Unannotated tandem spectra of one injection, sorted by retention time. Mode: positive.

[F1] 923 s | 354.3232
61.010 <0.03>
75.025 <0.13>
77.005 <0.13>
79.022 <0.06>
89.043 <0.05>
93.037 <0.08>
95.017 <0.08>
97.050 <0.04>
97.101 <0.04>
99.063 <0.25>
99.080 <0.03>
101.043 <0.07>
103.057 <0.11>
107.054 <0.07>
111.065 <0.04>
113.078 <0.19>
117.074 <0.29>
121.071 <0.06>
127.095 <0.12>
131.089 <0.24>
135.084 <0.09>
141.115 <0.03>
143.088 <0.04>
145.107 <0.10>
147.083 <0.09>
149.104 <0.03>
155.129 <0.02>
161.098 <0.02>
169.141 <0.04>
295.282 <0.28>
301.256 <0.02>
313.291 <0.82>
314.288 <0.03>
331.302 <1.00>
332.306 <0.04>
349.316 <0.05>

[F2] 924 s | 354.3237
61.011 <0.09>
75.028 <0.10>
77.007 <0.16>
79.020 <0.06>
89.041 <0.08>
93.037 <0.06>
95.016 <0.09>
97.105 <0.04>
99.062 <0.35>
99.116 <0.03>
101.040 <0.13>
111.062 <0.07>
111.116 <0.04>
113.079 <0.29>
114.078 <0.03>
115.057 <0.04>
117.074 <0.26>
121.070 <0.10>
127.095 <0.12>
129.071 <0.04>
131.087 <0.19>
135.081 <0.03>
143.088 <0.08>
145.106 <0.09>
147.084 <0.07>
149.099 <0.05>
153.165 <0.03>
155.136 <0.03>
161.098 <0.04>
163.119 <0.03>
295.279 <0.23>
313.291 <0.84>
314.300 <0.06>
331.302 <1.00>
332.304 <0.04>
349.313 <0.11>

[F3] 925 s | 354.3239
61.011 <0.06>
75.025 <0.10>
77.006 <0.21>
79.022 <0.06>
89.043 <0.05>
93.037 <0.14>
95.016 <0.07>
97.105 <0.04>
99.063 <0.33>
101.044 <0.13>
103.057 <0.07>
107.054 <0.05>
111.063 <0.05>
111.115 <0.06>
113.078 <0.36>
115.060 <0.03>
117.073 <0.24>
121.068 <0.08>
127.093 <0.14>
129.080 <0.08>
131.088 <0.22>
135.084 <0.04>
143.091 <0.04>
145.105 <0.08>
147.086 <0.13>
149.100 <0.09>
187.149 <0.03>
229.197 <0.04>
245.227 <0.03>
295.282 <0.17>
311.282 <0.05>
313.293 <0.62>
314.300 <0.05>
331.303 <1.00>
332.298 <0.05>
332.325 <0.03>

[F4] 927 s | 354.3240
61.012 <0.04>
75.027 <0.07>
77.006 <0.22>
79.021 <0.08>
89.042 <0.05>
93.037 <0.06>
95.015 <0.07>
97.100 <0.05>
99.064 <0.30>
101.042 <0.08>
107.051 <0.05>
111.062 <0.06>
111.118 <0.07>
113.078 <0.23>
115.058 <0.04>
117.072 <0.17>
121.066 <0.02>
127.092 <0.08>
129.073 <0.03>
131.088 <0.12>
135.086 <0.04>
141.108 <0.05>
143.099 <0.02>
145.101 <0.04>
147.084 <0.08>
157.104 <0.02>
159.118 <0.04>
163.114 <0.03>
271.251 <0.03>
295.284 <0.29>
311.277 <0.03>
313.293 <0.67>
314.299 <0.03>
331.302 <1.00>
332.304 <0.06>
349.310 <0.04>

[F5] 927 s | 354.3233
61.012 <0.05>
75.027 <0.07>
77.007 <0.13>
79.020 <0.04>
83.089 <0.05>
89.042 <0.05>
95.016 <0.04>
97.103 <0.07>
99.062 <0.20>
101.043 <0.12>
103.057 <0.05>
111.065 <0.05>
111.116 <0.04>
113.079 <0.21>
115.063 <0.08>
117.074 <0.29>
121.067 <0.04>
125.136 <0.05>
127.092 <0.06>
129.075 <0.05>
131.092 <0.08>
135.083 <0.06>
139.090 <0.03>
141.109 <0.05>
143.091 <0.05>
145.103 <0.03>
147.083 <0.13>
149.102 <0.05>
167.124 <0.03>
231.221 <0.03>
295.282 <0.33>
313.291 <0.60>
331.304 <1.00>
349.321 <0.07>
349.328 <0.06>
354.319 <0.34>

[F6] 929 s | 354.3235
61.011 <0.03>
75.026 <0.14>
77.005 <0.22>
79.022 <0.07>
83.085 <0.04>
89.042 <0.03>
93.039 <0.03>
95.017 <0.07>
97.045 <0.03>
97.102 <0.05>
99.062 <0.25>
101.043 <0.09>
111.060 <0.07>
113.080 <0.30>
117.073 <0.21>
125.134 <0.03>
127.095 <0.11>
129.072 <0.15>
131.090 <0.28>
135.086 <0.06>
141.111 <0.02>
145.106 <0.03>
147.086 <0.06>
149.099 <0.08>
159.119 <0.03>
161.098 <0.02>
163.112 <0.04>
181.199 <0.03>
245.230 <0.05>
251.277 <0.02>
285.260 <0.03>
295.279 <0.33>
313.292 <0.74>
331.303 <1.00>
332.306 <0.07>
349.314 <0.07>

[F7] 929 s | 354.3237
61.010 <0.04>
75.025 <0.04>
77.006 <0.07>
79.018 <0.04>
85.047 <0.04>
89.044 <0.07>
95.016 <0.04>
97.050 <0.03>
97.101 <0.06>
99.063 <0.26>
101.042 <0.10>
103.057 <0.06>
107.055 <0.04>
111.062 <0.04>
113.078 <0.21>
115.058 <0.03>
117.072 <0.19>
125.136 <0.03>
127.093 <0.05>
129.073 <0.03>
131.089 <0.29>
141.113 <0.03>
145.104 <0.10>
147.088 <0.11>
149.099 <0.06>
257.232 <0.03>
271.253 <0.03>
295.284 <0.26>
311.273 <0.05>
313.293 <0.73>
314.296 <0.05>
329.283 <0.03>
331.302 <1.00>
332.302 <0.05>
349.313 <0.03>
354.319 <0.26>

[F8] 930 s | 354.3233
61.012 <0.02>
75.027 <0.12>
77.006 <0.11>
79.022 <0.03>
85.047 <0.07>
85.100 <0.04>
89.043 <0.05>
93.038 <0.03>
97.101 <0.04>
99.062 <0.20>
101.043 <0.07>
103.059 <0.08>
111.060 <0.03>
111.116 <0.03>
113.079 <0.15>
115.061 <0.04>
117.074 <0.18>
127.094 <0.05>
129.072 <0.07>
131.089 <0.23>
135.081 <0.03>
141.109 <0.03>
143.091 <0.03>
145.101 <0.04>
147.083 <0.08>
149.101 <0.04>
155.125 <0.04>
163.112 <0.03>
197.173 <0.02>
251.275 <0.03>
295.284 <0.23>
313.292 <0.55>
331.303 <1.00>
332.305 <0.04>
349.315 <0.05>
354.318 <0.26>

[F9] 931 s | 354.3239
61.014 <0.08>
75.027 <0.19>
77.006 <0.21>
79.021 <0.08>
85.046 <0.08>
85.100 <0.04>
89.042 <0.11>
93.037 <0.04>
95.017 <0.08>
97.047 <0.05>
97.101 <0.04>
99.062 <0.29>
101.041 <0.15>
103.058 <0.05>
107.056 <0.05>
111.062 <0.07>
113.079 <0.30>
117.073 <0.24>
121.067 <0.12>
127.094 <0.15>
129.074 <0.11>
131.089 <0.41>
135.083 <0.05>
141.108 <0.04>
143.089 <0.05>
145.108 <0.05>
147.084 <0.09>
149.098 <0.09>
167.124 <0.04>
245.237 <0.04>
293.262 <0.04>
295.281 <0.27>
313.292 <0.75>
331.302 <1.00>
332.304 <0.05>
349.313 <0.03>

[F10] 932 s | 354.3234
61.010 <0.05>
75.026 <0.07>
77.005 <0.13>
79.023 <0.10>
89.041 <0.05>
93.041 <0.04>
95.019 <0.07>
97.047 <0.04>
97.103 <0.02>
99.062 <0.20>
101.042 <0.12>
107.055 <0.03>
109.105 <0.03>
111.062 <0.04>
113.078 <0.16>
115.056 <0.04>
117.073 <0.25>
121.071 <0.03>
127.094 <0.07>
129.072 <0.07>
131.089 <0.33>
141.109 <0.07>
145.107 <0.07>
147.085 <0.08>
245.230 <0.03>
257.228 <0.03>
285.263 <0.07>
295.282 <0.24>
311.278 <0.03>
313.291 <0.69>
314.293 <0.03>
331.303 <1.00>
331.360 <0.04>
332.303 <0.04>
349.317 <0.03>
354.320 <0.26>

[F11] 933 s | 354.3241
61.009 <0.05>
68.962 <0.03>
75.026 <0.06>
77.005 <0.09>
79.021 <0.09>
85.061 <0.03>
85.099 <0.05>
89.043 <0.07>
95.017 <0.09>
97.048 <0.08>
97.101 <0.04>
99.061 <0.44>
100.063 <0.04>
101.044 <0.14>
113.080 <0.24>
117.073 <0.17>
125.137 <0.05>
127.094 <0.07>
131.091 <0.41>
135.087 <0.08>
145.105 <0.08>
153.164 <0.05>
155.177 <0.04>
159.116 <0.03>
161.128 <0.04>
231.214 <0.03>
243.214 <0.04>
285.259 <0.03>
293.252 <0.03>
295.283 <0.41>
311.272 <0.04>
313.292 <0.79>
331.303 <1.00>
332.317 <0.04>
349.305 <0.04>
354.320 <0.32>

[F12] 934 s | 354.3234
75.026 <0.10>
77.008 <0.15>
79.018 <0.04>
83.091 <0.03>
85.047 <0.07>
95.011 <0.03>
97.046 <0.03>
97.104 <0.08>
99.063 <0.13>
101.043 <0.15>
111.115 <0.06>
113.028 <0.03>
113.077 <0.18>
115.053 <0.08>
117.074 <0.13>
121.070 <0.05>
125.133 <0.09>
127.092 <0.05>
127.115 <0.03>
129.072 <0.04>
131.089 <0.35>
140.084 <0.03>
147.084 <0.10>
149.100 <0.05>
163.127 <0.07>
267.252 <0.05>
276.879 <0.04>
295.282 <0.37>
295.339 <0.03>
303.268 <0.04>
313.292 <0.77>
314.302 <0.03>
331.302 <1.00>
332.311 <0.09>
349.312 <0.05>
354.318 <0.29>

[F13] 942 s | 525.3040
165.163 <0.03>
173.055 <0.18>
203.180 <0.06>
263.237 <0.03>
374.807 <0.04>
375.233 <0.12>
377.846 <0.02>
437.717 <0.03>
525.297 <1.00>

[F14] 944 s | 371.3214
83.048 <0.05>
101.060 <0.39>
111.045 <0.38>
129.055 <1.00>
147.067 <0.24>
241.178 <0.05>

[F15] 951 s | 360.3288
163.075 <0.83>
191.072 <1.00>
195.074 <0.88>
222.036 <0.79>
241.154 <0.79>
264.206 <0.56>
286.207 <0.61>
301.213 <0.85>
319.142 <0.74>
343.313 <0.86>
355.827 <0.80>

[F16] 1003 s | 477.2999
147.118 <0.02>
233.089 <0.03>
253.045 <0.22>
253.088 <0.02>
271.061 <0.03>
309.104 <0.73>
310.110 <0.04>
310.309 <0.06>
365.169 <1.00>
366.168 <0.06>
418.364 <0.02>
421.239 <0.15>
421.289 <0.02>
462.270 <0.03>

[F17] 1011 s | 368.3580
79.031 <0.03>
280.305 <0.03>
282.314 <1.00>
283.318 <0.10>
308.330 <0.08>
312.326 <0.03>
324.309 <0.03>
326.344 <0.54>
327.352 <0.02>

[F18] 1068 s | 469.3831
104.983 <0.08>
220.874 <0.15>
287.178 <1.00>
415.810 <0.11>
433.336 <0.20>

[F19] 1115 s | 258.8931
90.978 <1.00>
122.981 <0.05>
132.984 <0.09>
150.962 <0.04>
163.002 <0.06>
163.968 <0.13>
168.084 <0.05>
181.158 <0.07>
190.902 <0.38>
190.968 <0.12>
191.036 <0.05>
200.951 <0.06>
213.014 <0.23>
217.974 <0.04>
235.798 <0.08>
236.015 <0.06>
236.097 <0.03>
257.117 <0.04>

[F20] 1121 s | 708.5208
90.976 <0.05>
212.984 <0.05>
307.121 <0.06>
383.174 <0.06>
440.204 <0.07>
495.252 <0.04>
495.301 <0.06>
533.839 <0.05>
551.326 <0.28>
607.388 <0.57>
608.405 <0.12>
663.453 <1.00>
663.559 <0.04>
664.447 <0.15>
665.455 <0.04>
708.511 <0.11>

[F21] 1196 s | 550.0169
71.060 <0.02>
72.936 <0.03>
90.947 <0.02>
113.965 <0.04>
115.960 <1.00>
131.972 <0.03>
133.971 <0.58>
151.982 <0.11>
184.952 <0.03>
202.959 <0.03>
471.010 <0.05>
478.485 <0.02>
508.980 <0.17>
526.996 <0.82>
527.494 <0.18>
527.991 <0.03>
538.484 <0.08>
539.006 <0.04>

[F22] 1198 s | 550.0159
72.935 <0.03>
95.010 <0.03>
113.963 <0.13>
114.969 <0.02>
115.959 <1.00>
116.965 <0.05>
131.974 <0.02>
133.970 <0.50>
151.980 <0.04>
471.001 <0.02>
471.501 <0.03>
508.979 <0.17>
517.987 <0.04>
526.993 <0.77>
527.507 <0.08>
538.503 <0.11>
539.000 <0.02>

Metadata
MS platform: Maxis II HD Bruker q-TOF
Study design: A spectral library dataset of NIH natural products plate 15 acquired with different MS/MS precursor filtering (isolation) windows from 0.5 to 10 Da. The design tests how window width affects acquisition; blanks are included.
Preparation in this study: Natural product library plate 15 injected at 5 or 10 uL; Bruker Maxis II HD q-TOF, data-dependent MS/MS with varied filtering windows.
Method: filtering window 1 Da
Material: NIH natural products library plate 15
Title: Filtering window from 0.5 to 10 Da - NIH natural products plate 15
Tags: Spectral libraries, Filtering windows, NIH
